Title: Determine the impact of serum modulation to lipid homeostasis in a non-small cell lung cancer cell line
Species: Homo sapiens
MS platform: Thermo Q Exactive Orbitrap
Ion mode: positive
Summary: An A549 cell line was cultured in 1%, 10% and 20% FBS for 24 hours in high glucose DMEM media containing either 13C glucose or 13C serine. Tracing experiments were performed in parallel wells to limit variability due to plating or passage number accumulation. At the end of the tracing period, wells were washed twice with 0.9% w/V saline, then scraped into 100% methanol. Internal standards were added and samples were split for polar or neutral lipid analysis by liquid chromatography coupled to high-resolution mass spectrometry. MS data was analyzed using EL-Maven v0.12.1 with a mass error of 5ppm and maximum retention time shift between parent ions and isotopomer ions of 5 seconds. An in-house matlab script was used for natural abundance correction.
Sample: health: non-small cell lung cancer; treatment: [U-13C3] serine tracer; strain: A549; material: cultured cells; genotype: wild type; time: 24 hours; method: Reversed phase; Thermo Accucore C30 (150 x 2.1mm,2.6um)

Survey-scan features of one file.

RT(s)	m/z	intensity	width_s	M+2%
137	388.232	5.3e5	29	-
137	311.089	5.1e5	21	-
137	297.169	2.7e5	26	-
137	481.240	2.4e5	24	-
137	239.127	2.3e5	23	-
137	255.123	2.3e5	25	-
137	446.238	2.2e5	29	-
137	249.148	1.7e5	30	-
137	329.195	1.5e5	9	-
137	433.262	1.4e5	32	-
137	397.126	1.3e5	26	-
138	365.193	5.1e5	22	-
138	343.172	4.8e5	21	-
138	455.225	4.3e5	22	-
138	327.120	3.9e5	27	-
138	441.245	3.1e5	25	-
138	413.120	2.7e5	40	-
138	416.227	2.6e5	28	-
138	359.146	2.5e5	26	-
138	271.154	2.5e5	26	-
138	453.245	2.1e5	23	-
138	435.199	2.0e5	20	-
138	335.189	1.9e5	23	-
138	293.172	1.6e5	20	-
138	377.193	1.5e5	26	-
138	301.104	1.4e5	21	-
138	273.167	1.3e5	20	-
138	269.078	1.3e5	5	-
138	509.271	1.1e5	12	-
138	385.183	5.8e5	22	-
138	441.209	4.9e5	22	-
138	409.219	3.8e5	25	-
138	353.136	3.8e5	26	-
138	427.230	3.5e5	25	-
138	295.094	3.4e5	22	-
138	483.256	3.2e5	26	-
138	325.105	2.9e5	25	-
138	321.167	2.9e5	20	-
138	329.156	2.9e5	23	-
138	257.138	2.5e5	27	-
138	323.184	2.3e5	28	-
138	474.269	2.2e5	32	-
138	301.164	2.1e5	28	-
138	330.227	2.0e5	37	-
138	351.120	1.9e5	24	-
138	343.210	1.9e5	40	-
138	335.183	1.8e5	21	-
138	209.117	1.7e5	27	-
138	485.272	1.7e5	26	-
138	265.143	1.6e5	14	-
138	493.240	1.6e5	19	-
138	353.099	1.5e5	25	-
138	326.165	1.3e5	19	-
138	483.220	1.3e5	22	-
138	527.225	1.3e5	27	-
138	479.260	1.3e5	19	-
138	471.219	1.3e5	17	-
138	370.192	1.2e5	8	-
138	553.298	1.1e5	10	-
138	333.210	1.0e5	21	-
138	225.148	1.0e5	6	-
139	432.259	7.3e5	33	-
139	425.214	6.6e5	25	-
139	418.243	6.2e5	34	-
139	383.167	5.7e5	25	-
139	448.254	5.6e5	28	-
139	288.180	5.0e5	25	-
139	369.131	4.7e5	25	-
139	353.193	4.4e5	25	-
139	413.214	4.0e5	25	-
139	437.214	3.6e5	22	-
139	290.196	3.2e5	30	-
139	376.196	3.2e5	26	-
139	299.146	3.1e5	20	-
139	296.066	3.0e5	21	-
139	285.169	2.9e5	28	-
139	380.227	2.9e5	29	-
139	469.240	2.8e5	23	-
139	371.204	2.6e5	25	-
139	227.127	2.5e5	27	-
139	241.143	2.2e5	26	-
139	425.157	2.1e5	27	-
139	379.209	2.1e5	23	-
139	495.256	2.1e5	22	-
139	478.264	2.0e5	29	-
139	358.186	2.0e5	26	-
139	297.109	1.9e5	23	-
139	299.089	1.8e5	23	-
139	323.125	1.7e5	23	-
139	281.175	1.7e5	34	-
139	405.188	1.6e5	23	-
139	356.206	1.5e5	29	-
139	499.287	1.5e5	23	-
139	337.205	1.4e5	26	-
139	337.141	1.3e5	25	-
139	437.157	1.1e5	19	-
139	361.241	1.0e5	25	-
139	429.209	1.0e5	5	-
139	355.115	5.3e5	25	-
139	358.222	4.8e5	31	-
139	390.212	4.6e5	28	-
139	450.269	4.1e5	39	-
139	394.243	3.9e5	32	-
139	462.269	3.8e5	35	-
139	344.206	3.7e5	29	-
139	367.209	3.6e5	24	-
139	341.195	3.5e5	27	-
139	407.204	3.4e5	23	-
139	313.104	3.1e5	25	-
139	316.211	2.9e5	34	-
139	443.225	2.8e5	20	-
139	421.219	2.7e5	20	-
139	343.115	2.6e5	28	-
139	467.225	2.6e5	23	-
139	395.146	2.5e5	29	-
139	444.259	2.5e5	30	-
139	452.249	2.5e5	35	-
139	385.220	2.5e5	30	-
139	401.214	2.3e5	22	-
139	513.267	2.3e5	23	-
139	409.162	2.1e5	28	-
139	283.094	2.1e5	25	-
139	414.248	2.0e5	33	-
139	314.196	1.9e5	28	-
139	269.138	1.9e5	16	-
139	387.199	1.7e5	21	-
139	343.151	1.6e5	31	-
139	548.306	1.5e5	39	-
139	349.199	1.4e5	22	-
139	455.261	1.4e5	29	-
139	294.191	1.4e5	28	-
139	501.267	1.4e5	21	-
139	541.298	1.3e5	26	-
139	403.172	1.3e5	23	-
139	459.199	1.3e5	32	-
139	417.188	1.3e5	28	-
139	443.167	1.2e5	23	-
139	219.138	1.1e5	27	-
139	272.185	1.1e5	27	-
140	283.153	2.8e5	29	-
140	411.178	2.4e5	29	-
140	381.131	2.2e5	26	-
140	465.245	1.9e5	25	-
140	464.249	1.7e5	31	-
140	518.296	1.7e5	34	-
140	539.282	1.5e5	23	-
140	370.222	1.5e5	30	-
140	235.133	1.4e5	32	-
140	557.293	1.3e5	19	-
140	229.143	1.3e5	30	-
140	225.112	1.3e5	16	-
140	419.203	1.2e5	22	-
140	351.215	1.2e5	40	-
140	303.180	1.2e5	15	-
140	443.261	1.1e5	8	-
140	393.131	1.1e5	17	-
140	420.222	2.4e5	28	-
140	425.251	1.5e5	34	-
140	345.190	1.2e5	22	-
140	407.146	1.1e5	8	-
140	590.353	9.5e4	9	-
141	434.238	3.6e5	35	-
141	446.274	3.3e5	42	-
141	467.261	1.9e5	25	-
141	379.151	1.7e5	26	-
141	237.148	1.6e5	31	-
141	365.136	1.5e5	28	-
141	508.311	1.5e5	38	-
141	251.164	1.4e5	35	-
141	393.225	1.3e5	25	-
141	562.322	1.3e5	34	-
141	328.211	1.3e5	31	-
141	400.202	1.3e5	11	-
141	329.136	1.2e5	28	-
141	530.296	1.1e5	7	-
142	313.201	1.2e5	32	-
142	548.343	1.2e5	33	-
142	463.230	1.1e5	12	-
142	395.183	1.1e5	28	-
142	513.245	1.0e5	5	-
142	339.120	6.8e5	27	-
142	341.136	5.0e5	28	-
142	413.157	4.1e5	29	-
142	371.146	3.2e5	31	-
142	483.199	1.6e5	29	-
142	337.199	1.4e5	28	-
142	399.236	1.4e5	36	-
142	391.209	1.1e5	21	-
142	464.212	8.9e4	5	-
143	383.146	7.5e5	29	-
143	490.301	3.2e5	39	-
143	427.173	2.6e5	30	-
143	355.151	2.5e5	29	-
143	504.280	2.1e5	30	-
143	458.274	2.0e5	37	-
143	411.235	1.8e5	27	-
143	369.167	1.8e5	32	-
143	473.214	1.7e5	32	-
143	309.110	1.6e5	23	-
143	522.291	1.4e5	27	-
